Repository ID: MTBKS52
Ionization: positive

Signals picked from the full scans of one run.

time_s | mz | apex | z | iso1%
832 | 274.872 | 7.1e0 | - | -
832 | 141.000 | 3.8e1 | - | -
832 | 112.518 | 3.3e1 | - | -
832 | 364.337 | 1.0e1 | - | -
832 | 114.022 | 9.1e0 | - | -
832 | 417.247 | 8.1e0 | - | -
832 | 159.972 | 7.1e0 | - | -
833 | 156.994 | 1.5e1 | - | -
833 | 113.967 | 2.2e1 | - | -
833 | 149.031 | 6.2e0 | - | -
834 | 100.015 | 2.4e1 | - | -
834 | 113.016 | 3.4e1 | - | -
835 | 114.018 | 1.0e1 | - | -
835 | 145.960 | 2.4e1 | - | -
835 | 272.897 | 5.1e0 | - | -
836 | 101.071 | 1.8e1 | - | -
836 | 154.971 | 1.4e1 | - | -
836 | 125.966 | 8.1e0 | - | -
836 | 102.512 | 6.1e0 | - | -
837 | 566.592 | 6.1e0 | - | -
838 | 702.564 | 1.1e1 | - | -
839 | 113.965 | 2.0e1 | - | -
839 | 101.010 | 1.5e1 | - | -
839 | 391.822 | 6.1e0 | - | -
839 | 182.967 | 4.1e1 | 1 | 17
839 | 101.509 | 1.4e1 | - | -
839 | 337.277 | 1.0e1 | - | -
840 | 154.977 | 1.5e1 | - | -
841 | 115.965 | 3.0e1 | - | -
841 | 102.130 | 1.2e1 | - | -
841 | 313.912 | 8.1e0 | - | -
841 | 102.096 | 7.1e0 | - | -
842 | 570.460 | 1.6e1 | - | -
842 | 614.491 | 1.5e1 | - | -
842 | 311.260 | 1.5e1 | - | -
842 | 178.995 | 1.1e1 | - | -
842 | 117.963 | 1.1e1 | - | -
842 | 158.961 | 9.1e0 | - | -
842 | 110.020 | 2.7e1 | - | -
843 | 140.996 | 4.3e1 | - | -
843 | 113.971 | 1.6e1 | - | -
843 | 795.537 | 1.1e1 | - | -
843 | 223.992 | 3.1e1 | - | -
843 | 101.970 | 1.0e1 | - | -
843 | 576.548 | 7.1e0 | - | -
843 | 622.607 | 6.9e0 | - | -
843 | 536.523 | 5.1e0 | - | -
844 | 114.079 | 6.5e0 | - | -
844 | 144.990 | 1.3e1 | - | -
844 | 606.575 | 9.1e0 | - | -
845 | 115.969 | 2.3e1 | - | -
845 | 102.125 | 1.0e1 | - | -
845 | 102.509 | 1.0e1 | - | -
845 | 422.375 | 1.0e1 | - | -
845 | 155.002 | 6.5e0 | - | -
846 | 165.991 | 1.7e1 | - | -
846 | 244.885 | 1.1e1 | - | -
846 | 188.973 | 5.7e0 | - | -
846 | 112.519 | 3.2e1 | - | -
846 | 149.027 | 1.1e1 | - | -
846 | 464.421 | 9.1e0 | - | -
846 | 101.963 | 7.1e0 | - | -
847 | 554.437 | 6.1e0 | - | -
847 | 145.959 | 2.6e1 | - | -
848 | 245.885 | 2.1e1 | - | -
848 | 241.892 | 1.6e1 | - | -
848 | 161.976 | 8.1e0 | - | -
848 | 242.886 | 7.2e0 | - | -
848 | 113.963 | 1.9e1 | - | -
849 | 452.414 | 1.4e1 | - | -
850 | 137.967 | 1.0e1 | - | -
850 | 117.962 | 1.0e1 | - | -
850 | 496.423 | 8.1e0 | - | -
850 | 112.124 | 6.1e0 | - | -
850 | 101.510 | 1.1e1 | - | -
850 | 178.996 | 6.1e0 | - | -
851 | 165.992 | 1.7e1 | - | -
851 | 185.989 | 8.1e0 | - | -
851 | 141.962 | 3.2e1 | - | -
851 | 291.903 | 6.1e0 | - | -
851 | 112.096 | 6.1e0 | - | -
851 | 623.590 | 5.3e0 | - | -
852 | 186.983 | 2.7e1 | - | -
852 | 112.963 | 7.1e0 | - | -
852 | 114.018 | 1.2e1 | - | -
852 | 101.505 | 1.0e1 | - | -
853 | 614.475 | 2.0e1 | - | -
853 | 102.127 | 9.1e0 | - | -
853 | 464.432 | 7.1e0 | - | -
854 | 115.967 | 3.4e1 | - | -
854 | 478.421 | 7.1e0 | - | -
854 | 117.961 | 1.3e1 | - | -
854 | 144.986 | 1.1e1 | - | -
854 | 244.888 | 1.1e1 | - | -
854 | 114.014 | 9.1e0 | - | -
855 | 138.979 | 1.1e1 | - | -
855 | 161.979 | 5.1e0 | - | -
855 | 101.074 | 2.3e1 | - | -
855 | 128.957 | 9.1e0 | - | -
857 | 186.985 | 2.7e1 | - | -
857 | 101.509 | 1.7e1 | - | -
857 | 183.966 | 8.1e0 | - | -
857 | 580.582 | 9.4e0 | - | -
858 | 223.997 | 2.6e1 | - | -
858 | 636.637 | 9.2e0 | - | -
858 | 100.957 | 8.2e0 | - | -
858 | 241.889 | 2.7e1 | - | -
859 | 159.971 | 5.1e0 | - | -
859 | 140.997 | 4.5e1 | - | -
859 | 182.967 | 4.3e1 | - | -
859 | 142.992 | 1.9e1 | - | -
859 | 564.562 | 1.2e1 | - | -
859 | 102.090 | 9.1e0 | - | -
859 | 102.510 | 6.1e0 | - | -
860 | 138.979 | 2.0e1 | - | -
860 | 795.545 | 6.1e0 | - | -
861 | 110.967 | 7.2e0 | - | -
861 | 186.982 | 3.2e1 | - | -
861 | 141.957 | 2.5e1 | - | -
861 | 113.968 | 1.8e1 | - | -
861 | 602.577 | 7.1e0 | - | -
862 | 137.964 | 6.1e0 | - | -
862 | 505.461 | 5.1e0 | - | -
863 | 145.958 | 2.9e1 | - | -
863 | 468.453 | 1.1e1 | - | -
864 | 568.572 | 6.1e0 | - | -
864 | 616.587 | 5.2e0 | - | -
864 | 244.896 | 1.0e1 | - | -
864 | 504.456 | 6.1e0 | - | -
865 | 140.998 | 4.2e1 | - | -
865 | 110.020 | 1.9e1 | - | -
865 | 158.965 | 1.2e1 | - | -
865 | 634.625 | 1.1e1 | - | -
865 | 562.540 | 1.0e1 | - | -
866 | 156.992 | 1.5e1 | - | -
866 | 594.595 | 1.0e1 | - | -
866 | 492.460 | 9.1e0 | - | -
866 | 183.963 | 1.0e1 | - | -
867 | 600.558 | 7.1e0 | - | -
867 | 245.889 | 2.6e1 | - | -
867 | 578.572 | 1.6e1 | - | -
867 | 244.887 | 1.3e1 | - | -
867 | 590.577 | 1.0e1 | - | -
867 | 637.666 | 5.1e0 | - | -
868 | 165.993 | 2.0e1 | - | -
868 | 564.556 | 1.3e1 | - | -
868 | 178.994 | 7.1e0 | - | -
868 | 367.209 | 1.4e1 | - | -
868 | 568.588 | 9.7e0 | - | -
868 | 464.432 | 7.1e0 | - | -
868 | 146.974 | 5.1e0 | - | -
869 | 182.197 | 9.1e0 | - | -
869 | 161.968 | 8.1e0 | - | -
869 | 510.516 | 8.1e0 | - | -
869 | 579.551 | 5.1e0 | - | -
869 | 113.016 | 3.9e1 | - | -
869 | 506.471 | 1.1e1 | - | -
869 | 470.485 | 1.0e1 | - | -
869 | 101.965 | 9.1e0 | - | -
869 | 604.576 | 9.1e0 | - | -
869 | 598.534 | 7.1e0 | - | -
870 | 138.978 | 1.6e1 | - | -
870 | 154.965 | 1.3e1 | - | -
870 | 636.625 | 9.1e0 | - | -
870 | 664.669 | 7.1e0 | - | -
870 | 223.993 | 2.8e1 | - | -
870 | 144.984 | 1.7e1 | - | -
870 | 440.423 | 1.2e1 | - | -
871 | 244.897 | 1.2e1 | - | -
871 | 117.962 | 1.0e1 | - | -
871 | 607.592 | 8.1e0 | - | -
871 | 495.464 | 5.1e0 | - | -
871 | 102.096 | 9.0e0 | - | -
872 | 114.016 | 1.2e1 | - | -
872 | 592.594 | 1.3e1 | - | -
873 | 165.992 | 2.1e1 | - | -
873 | 109.520 | 5.1e0 | - | -
873 | 183.964 | 8.1e0 | - | -
873 | 113.516 | 7.1e0 | - | -
873 | 537.528 | 7.1e0 | - | -
874 | 668.614 | 6.1e0 | - | -
875 | 482.475 | 1.2e1 | - | -
875 | 102.135 | 7.1e0 | - | -
875 | 285.906 | 5.1e0 | - | -
875 | 550.524 | 1.7e1 | - | -
876 | 566.552 | 1.8e1 | - | -
876 | 638.647 | 1.0e1 | - | -
876 | 478.444 | 1.0e1 | - | -
876 | 548.523 | 9.1e0 | - | -
876 | 244.890 | 1.9e1 | - | -
876 | 137.973 | 8.6e0 | - | -
876 | 631.603 | 7.1e0 | - | -
877 | 186.983 | 3.4e1 | - | -
877 | 508.486 | 1.6e1 | - | -
877 | 620.612 | 1.5e1 | - | -
877 | 496.494 | 1.2e1 | - | -
877 | 510.551 | 8.1e0 | - | -
877 | 440.428 | 5.1e0 | - | -
878 | 223.996 | 2.5e1 | - | -
878 | 142.995 | 2.2e1 | - | -
